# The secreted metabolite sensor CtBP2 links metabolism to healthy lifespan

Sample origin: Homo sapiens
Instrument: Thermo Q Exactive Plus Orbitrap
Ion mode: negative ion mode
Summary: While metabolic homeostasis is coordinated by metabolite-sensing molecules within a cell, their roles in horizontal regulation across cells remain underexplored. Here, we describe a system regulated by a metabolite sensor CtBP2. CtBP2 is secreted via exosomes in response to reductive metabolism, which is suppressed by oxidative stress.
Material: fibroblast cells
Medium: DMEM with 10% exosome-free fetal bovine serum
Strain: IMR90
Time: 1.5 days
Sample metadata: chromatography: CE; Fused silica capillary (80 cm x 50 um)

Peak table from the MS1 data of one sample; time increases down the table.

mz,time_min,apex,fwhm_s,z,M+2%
75.562,5.51,1.7e4,3,-,-
108.996,5.52,4.2e4,5,-,-
194.937,5.52,9.3e3,17,-,-
452.188,5.52,9.3e3,4,1,-
254.913,5.53,6.3e3,19,-,-
94.981,5.54,4.8e4,8,-,-
76.970,5.54,1.7e4,4,-,-
216.928,5.54,6.9e3,30,-,-
438.173,5.55,8.3e3,3,1,-
432.856,5.55,8.2e3,18,-,-
151.040,5.57,1.6e4,4,1,-
334.879,5.58,1.3e4,18,-,-
352.890,5.58,5.2e3,19,-,-
75.562,5.59,1.7e4,3,-,-
154.947,5.59,5.7e3,16,-,-
180.033,5.60,3.6e4,4,1,6
278.010,5.60,1.6e4,4,-,-
603.278,5.60,8.4e3,3,1,-
352.072,5.62,5.5e3,3,-,-
108.996,5.64,3.7e4,10,-,-
260.125,5.64,7.4e3,4,-,-
75.562,5.65,1.7e4,9,-,-
586.854,5.65,1.1e4,18,-,-
564.303,5.65,8.2e3,3,1,-
488.877,5.66,2.3e4,19,-,-
610.799,5.66,2.3e4,18,-,-
512.822,5.66,1.7e4,17,-,-
236.903,5.66,1.2e4,19,-,-
76.970,5.67,1.6e4,7,-,-
595.288,5.67,5.2e3,4,1,-
176.936,5.68,3.2e4,8,-,-
619.288,5.68,1.2e4,3,1,-
452.167,5.68,1.3e4,4,1,-
76.970,5.69,1.4e4,3,-,-
956.034,5.70,2.8e4,5,1,-
84.455,5.70,1.9e4,2,-,-
73.680,5.70,1.3e4,3,-,-
844.182,5.70,7.4e3,3,1,-
79.012,5.70,5.5e3,2,-,-
858.056,5.71,1.3e5,4,1,8
758.090,5.71,1.0e5,4,1,-
682.014,5.71,4.2e4,4,1,3
73.568,5.71,2.2e4,4,-,-
782.061,5.71,6.6e3,4,1,-
710.095,5.71,6.6e3,2,-,-
84.567,5.71,5.2e3,3,-,-
711.089,5.72,2.0e5,3,2,-
662.603,5.72,1.6e5,3,1,-
540.054,5.72,1.2e5,3,1,3
993.657,5.72,5.2e4,3,2,-
1042.645,5.72,3.4e4,3,2,-
760.580,5.72,5.3e3,4,-,-
907.044,5.73,8.0e3,4,-,-
201.124,5.74,6.3e3,4,1,-
274.141,5.75,2.0e4,4,-,-
260.125,5.75,8.8e3,7,-,-
372.117,5.75,5.4e3,3,-,-
492.194,5.76,5.3e3,3,-,-
216.099,5.77,9.9e3,3,1,-
98.974,5.77,8.8e3,8,-,-
194.946,5.78,2.7e5,49,-,-
292.923,5.78,1.4e5,49,-,-
174.947,5.78,4.6e4,22,-,-
176.936,5.78,4.3e4,4,-,-
610.799,5.78,2.7e4,47,-,-
75.562,5.78,1.7e4,4,-,-
158.925,5.78,1.0e4,17,-,-
202.083,5.78,6.1e3,5,-,-
80.963,5.78,5.4e3,20,-,-
684.831,5.78,5.4e3,5,-,-
510.859,5.78,5.3e3,39,-,-
390.900,5.79,6.7e4,48,-,-
488.877,5.79,3.5e4,30,-,-
586.854,5.79,1.7e4,29,-,-
447.209,5.79,7.2e3,3,1,-
567.702,5.80,7.7e3,3,2,-
560.694,5.80,6.0e3,4,2,-
174.947,5.81,4.2e4,22,-,-
529.170,5.81,9.6e3,4,1,-
155.002,5.81,1.2e4,35,-,-
258.146,5.82,1.6e4,4,1,-
207.044,5.82,1.5e4,3,-,-
243.171,5.82,1.2e4,5,1,-
305.021,5.82,6.7e3,3,-,-
433.194,5.82,5.5e3,3,-,-
76.970,5.83,1.7e4,7,-,-
635.679,5.83,5.1e3,3,2,-
94.981,5.84,4.6e4,13,-,-
108.996,5.85,4.0e4,10,-,-
261.128,5.85,7.7e3,3,-,-
469.167,5.85,6.4e3,4,1,-
435.173,5.85,5.9e3,3,-,-
485.282,5.86,3.1e4,4,1,6
75.562,5.86,1.7e4,8,-,-
76.970,5.87,1.5e4,2,-,-
479.197,5.87,7.6e3,3,1,-
404.167,5.87,5.8e3,4,-,-
229.156,5.88,2.2e4,4,1,-
244.130,5.88,1.4e4,4,1,-
487.665,5.88,6.8e3,4,2,-
175.072,5.88,6.1e3,5,-,-
444.118,5.88,5.8e3,3,-,-
405.162,5.88,5.3e3,3,1,-
201.124,5.89,1.2e4,5,1,-
439.157,5.90,1.1e4,3,1,-
80.963,5.90,5.4e3,3,-,-
547.121,5.91,1.9e4,3,1,-
307.115,5.91,1.9e4,3,1,-
585.076,5.91,1.5e4,3,1,-
405.091,5.91,9.3e3,4,-,-
683.054,5.91,5.1e3,3,-,-
487.100,5.92,1.7e4,3,1,-
98.974,5.92,6.8e3,5,-,-
145.062,5.93,1.7e4,5,1,-
247.112,5.93,9.7e3,4,-,-
231.135,5.93,7.8e3,4,1,-
445.157,5.93,7.4e3,3,1,-
243.039,5.93,6.0e3,4,-,-
380.182,5.93,5.4e3,3,-,-
161.057,5.94,5.2e3,3,-,-
217.119,5.95,8.5e4,4,1,-
187.109,5.95,2.3e4,5,1,-
316.115,5.95,6.5e3,3,1,-
230.114,5.95,6.0e3,4,-,-
387.117,5.96,7.8e4,3,1,2
176.936,5.96,3.7e4,11,-,-
255.233,5.96,1.9e4,70,-,-
76.970,5.96,1.6e4,5,-,-
315.096,5.96,1.5e4,4,1,-
485.094,5.96,1.4e4,3,1,-
583.071,5.96,9.9e3,3,-,-
412.146,5.96,6.6e3,3,-,-
573.271,5.96,5.3e3,3,-,-
94.981,5.98,4.8e4,23,-,-
448.113,5.99,1.7e4,4,1,-
76.970,5.99,1.6e4,4,-,-
173.093,5.99,1.3e4,4,-,-
315.254,5.99,6.2e3,4,1,-
108.996,6.00,3.4e4,7,-,-
73.029,6.00,1.0e4,17,-,-
398.130,6.00,9.5e3,4,1,-
414.845,6.00,6.5e3,29,-,-
412.882,6.00,5.7e3,48,-,-
376.101,6.01,3.7e4,3,1,-
425.138,6.01,1.7e4,3,1,-
474.078,6.01,7.7e3,3,1,-
352.890,6.01,6.2e3,30,-,-
203.104,6.02,7.3e3,4,-,-
445.053,6.03,1.9e5,3,1,2
543.030,6.03,3.2e4,3,1,7
641.006,6.03,1.6e4,3,1,-
738.983,6.03,1.1e4,3,1,-
299.259,6.04,8.9e3,4,1,-
293.151,6.05,6.2e3,4,-,-
108.996,6.06,3.3e4,4,-,-
308.125,6.06,8.7e3,4,1,-
418.102,6.06,7.5e3,4,1,-
397.226,6.06,5.6e3,3,-,-
334.879,6.06,1.6e4,47,-,-
368.119,6.06,1.2e4,3,1,-
432.856,6.06,8.7e3,30,-,-
445.126,6.06,7.9e3,4,2,-
327.135,6.06,6.4e3,4,-,-
236.903,6.07,1.3e4,48,-,-
429.058,6.07,9.7e3,4,1,-
135.045,6.07,7.4e3,4,-,-
76.970,6.08,1.6e4,4,-,-
297.243,6.08,1.5e4,7,1,-
295.228,6.08,8.2e3,3,1,-
216.928,6.08,7.6e3,49,-,-
98.974,6.09,6.9e3,4,-,-
512.822,6.10,1.9e4,47,1,-
342.119,6.10,1.4e4,3,1,-
131.046,6.10,1.2e4,2,-,-
383.113,6.10,8.1e3,4,1,-
440.096,6.10,5.4e3,3,-,-
254.913,6.11,6.4e3,30,-,-
386.237,6.12,8.1e3,5,1,-
280.104,6.13,9.2e3,3,-,-
176.936,6.13,3.4e4,6,-,-
131.046,6.13,2.6e4,4,1,-
277.155,6.13,1.6e4,3,1,-
229.023,6.13,7.8e3,4,-,-
378.080,6.13,5.2e3,4,-,-
271.228,6.14,7.3e3,4,1,-
276.145,6.14,5.6e3,4,-,-
335.075,6.15,1.1e4,4,-,-
286.060,6.15,1.0e4,3,-,-
378.134,6.15,1.0e4,3,1,-
292.130,6.15,5.9e3,5,-,-
108.996,6.17,3.5e4,9,-,-
76.970,6.17,1.7e4,3,-,-
326.124,6.17,1.4e4,3,1,-
273.120,6.17,9.3e3,4,-,-
424.101,6.17,5.8e3,3,-,-
555.994,6.17,5.8e3,7,-,-
333.059,6.19,2.0e5,4,1,2
626.990,6.19,1.2e4,3,-,-
431.036,6.19,2.4e4,3,1,-
529.013,6.19,1.4e4,3,1,-
292.140,6.20,6.0e3,3,-,-
364.118,6.22,1.5e4,3,-,-
377.113,6.22,1.2e4,4,1,-
376.118,6.22,9.7e3,3,1,22
353.200,6.22,8.9e3,4,1,-
265.119,6.22,5.3e3,4,-,-
324.093,6.23,4.5e4,3,1,-
422.070,6.23,1.1e4,3,1,-
378.097,6.23,1.0e4,3,1,-
520.047,6.23,9.5e3,3,-,-
307.115,6.24,1.4e5,3,1,1
405.091,6.24,4.7e4,3,1,-
503.068,6.24,2.4e4,3,1,-
289.166,6.24,2.2e4,3,1,-
601.045,6.24,1.7e4,3,1,-
76.970,6.24,1.6e4,6,-,-
231.135,6.24,1.6e4,4,1,-
187.072,6.24,1.0e4,3,-,-
699.022,6.24,7.7e3,3,-,-
308.099,6.25,1.8e5,4,1,3
406.075,6.25,4.7e4,4,1,6
504.052,6.25,2.8e4,4,1,-
291.120,6.25,1.2e4,4,1,-
602.029,6.26,2.8e4,4,1,-
269.212,6.26,1.0e4,5,1,-
277.181,6.26,8.8e3,3,1,-
343.091,6.26,5.0e4,3,1,-
299.201,6.26,7.2e3,3,1,-
390.097,6.27,1.2e4,4,1,-
108.996,6.28,3.5e4,7,-,-
251.104,6.28,8.8e3,3,1,-
246.109,6.29,1.1e4,4,1,-
314.905,6.29,5.3e3,47,-,-
290.088,6.30,2.0e4,4,1,-
76.970,6.30,1.8e4,2,-,-
279.233,6.30,9.8e3,6,1,-
388.065,6.30,9.3e3,3,-,-
371.059,6.31,9.1e3,3,1,-
423.161,6.31,7.8e3,15,-,-
216.099,6.32,5.2e3,4,-,-
280.104,6.32,6.9e4,3,1,-
378.080,6.32,2.9e4,3,1,-
476.057,6.32,1.5e4,3,1,-
574.034,6.32,1.3e4,3,-,-
98.974,6.32,7.1e3,2,-,-
221.093,6.32,5.6e3,5,-,-
76.970,6.33,1.6e4,2,-,-
217.119,6.33,8.6e3,4,1,-
261.134,6.33,8.4e3,4,-,-
289.115,6.34,1.2e5,3,1,-
387.092,6.34,3.1e4,3,1,-
293.099,6.34,1.9e4,4,1,-
325.184,6.34,1.8e4,17,1,-
271.105,6.34,1.4e4,3,-,-
485.069,6.34,1.2e4,3,1,-
583.046,6.34,1.0e4,3,-,-
391.076,6.34,8.2e3,4,-,-
348.087,6.34,5.2e3,4,-,-
241.059,6.36,8.7e4,4,1,1
253.217,6.36,2.9e4,4,1,-
437.013,6.36,7.4e3,4,-,-
534.990,6.36,7.3e3,4,-,-
288.127,6.36,5.4e3,3,-,-
75.562,6.37,1.8e4,19,-,-
339.036,6.37,1.7e4,4,1,-
270.065,6.37,1.2e4,3,1,-
194.988,6.37,5.6e3,58,-,-
368.042,6.37,5.2e3,3,-,-
632.967,6.37,5.1e3,4,-,-
311.168,6.38,5.5e4,9,1,5
76.970,6.38,1.8e4,6,-,-
409.145,6.38,1.7e4,9,1,8
242.176,6.38,1.4e4,3,1,-
373.102,6.38,1.2e4,4,-,-
73.029,6.38,1.1e4,34,-,-
232.094,6.38,9.6e3,4,1,-
257.114,6.38,5.5e3,3,-,-
275.125,6.38,5.6e4,4,1,-
320.092,6.39,1.3e5,4,1,5
402.092,6.39,2.6e4,4,1,-
516.046,6.39,9.3e3,3,-,-
500.069,6.39,9.2e3,4,-,-
598.045,6.39,8.0e3,4,-,-
614.023,6.39,6.4e3,4,-,-
339.200,6.39,5.7e3,78,1,-
304.115,6.40,1.5e5,4,1,1
418.069,6.40,2.2e4,4,1,-
282.065,6.41,2.0e4,3,1,-
380.042,6.41,1.4e4,3,1,-
251.202,6.41,8.3e3,4,-,-
288.120,6.42,4.1e4,3,1,-
98.974,6.42,6.7e3,5,-,-
462.042,6.42,6.0e3,3,-,-
220.083,6.42,5.8e3,3,-,-
348.070,6.42,5.5e3,4,-,-
266.088,6.43,1.7e4,3,1,-
221.131,6.43,1.0e4,3,-,-
250.093,6.43,9.0e3,4,-,-
364.065,6.43,6.9e3,4,-,-
386.097,6.43,6.0e3,3,-,-
75.562,6.44,1.7e4,5,-,-
309.174,6.44,1.5e4,4,1,-
202.083,6.44,5.1e3,4,-,-
267.072,6.45,3.8e4,3,1,-
463.026,6.45,1.1e4,3,-,-
273.038,6.45,2.1e5,3,1,2
371.015,6.45,2.8e4,3,1,-
566.968,6.45,1.6e4,3,1,-
468.992,6.45,1.6e4,3,1,-
365.049,6.45,1.2e4,3,-,-
561.002,6.45,8.0e3,4,-,-
298.156,6.45,7.5e3,7,-,-
664.945,6.45,5.5e3,4,-,-
227.202,6.46,6.6e4,4,1,-
174.947,6.46,4.1e4,3,-,-
259.130,6.47,2.8e4,4,1,-
290.099,6.47,7.0e3,4,-,-
249.186,6.47,6.3e3,4,1,-
281.248,6.47,5.1e3,29,-,-
176.936,6.48,3.3e4,5,-,-
211.134,6.48,6.1e3,3,-,-
196.951,6.48,5.4e3,7,-,-
293.114,6.48,5.1e3,3,-,-
255.233,6.49,5.1e4,68,-,-
297.153,6.49,4.3e4,7,-,-
287.063,6.49,1.2e4,2,1,-
225.186,6.49,9.9e3,4,-,-
158.925,6.49,9.6e3,33,-,-
96.960,6.49,7.2e3,2,-,-
96.968,6.49,6.4e3,5,-,-
328.045,6.50,9.2e3,3,-,-
166.018,6.51,3.5e4,4,1,5
384.037,6.51,3.3e4,4,1,8
274.104,6.51,1.8e4,3,1,-
579.991,6.51,1.4e4,4,1,-
395.130,6.51,1.4e4,7,1,-
286.060,6.51,2.2e5,4,1,4
176.936,6.51,3.5e4,4,-,-
76.970,6.51,1.7e4,19,-,-
482.014,6.51,1.3e4,3,1,-
677.967,6.51,9.2e3,4,-,-
481.137,6.51,6.5e3,3,-,-
425.080,6.53,9.9e3,5,-,-
213.186,6.53,7.4e3,4,1,-
98.974,6.53,6.9e3,10,-,-
232.094,6.53,5.4e3,4,-,-
671.943,6.54,1.2e4,3,-,-
432.031,6.54,6.8e3,3,-,-
769.920,6.54,5.5e3,2,-,-
573.966,6.55,2.4e4,3,1,-
334.054,6.55,2.2e4,3,1,-
855.010,6.55,8.3e3,3,-,-
236.077,6.56,4.9e4,4,1,-
475.989,6.56,4.8e4,7,-,-
757.033,6.56,1.7e4,3,-,-
615.097,6.56,5.8e3,2,-,-
378.012,6.57,9.0e4,6,1,3
659.055,6.57,3.4e4,6,1,6
419.143,6.57,1.7e4,3,1,-
517.120,6.57,1.3e4,3,1,-
940.099,6.57,1.1e4,5,-,-
245.043,6.58,1.3e5,4,1,-
842.122,6.58,2.8e4,5,1,8
252.088,6.58,1.6e4,5,1,-
562.082,6.58,1.1e4,5,1,-
282.040,6.58,7.3e3,5,-,-
602.209,6.58,6.0e3,3,-,-
526.086,6.58,5.5e3,3,-,-
241.119,6.58,5.4e3,4,-,-
559.089,6.58,3.3e4,4,1,-
278.046,6.58,2.7e4,5,1,10
95.962,6.58,1.4e4,4,-,-
270.065,6.58,8.5e3,4,-,-
428.109,6.58,6.8e3,3,-,-
683.009,6.58,6.2e3,3,-,-
425.146,6.59,2.8e5,3,1,2
168.043,6.59,2.2e5,4,1,1
646.167,6.59,9.5e4,3,1,5
608.212,6.59,6.9e4,3,1,4
548.190,6.59,4.0e4,3,1,-
829.233,6.59,3.6e4,3,1,5
122.985,6.59,3.3e4,4,-,-
927.210,6.59,2.6e4,4,1,11
644.178,6.59,2.4e4,3,1,-
610.191,6.59,2.4e4,3,1,-
925.222,6.59,1.3e4,3,1,-
791.278,6.59,1.0e4,3,-,-
827.244,6.59,9.4e3,3,-,-
793.257,6.59,8.8e3,3,1,-
731.256,6.59,8.4e3,3,1,-
80.963,6.59,6.8e3,16,-,-
785.695,6.59,6.4e3,2,-,-
694.161,6.59,6.0e3,2,-,-
463.101,6.60,2.1e5,4,1,2
244.059,6.60,1.7e5,5,1,1
182.059,6.60,8.8e4,4,1,-
561.078,6.60,8.5e4,5,-,-
427.125,6.60,6.1e4,4,1,-
744.144,6.60,5.1e4,4,1,6
461.112,6.60,4.8e4,4,1,3
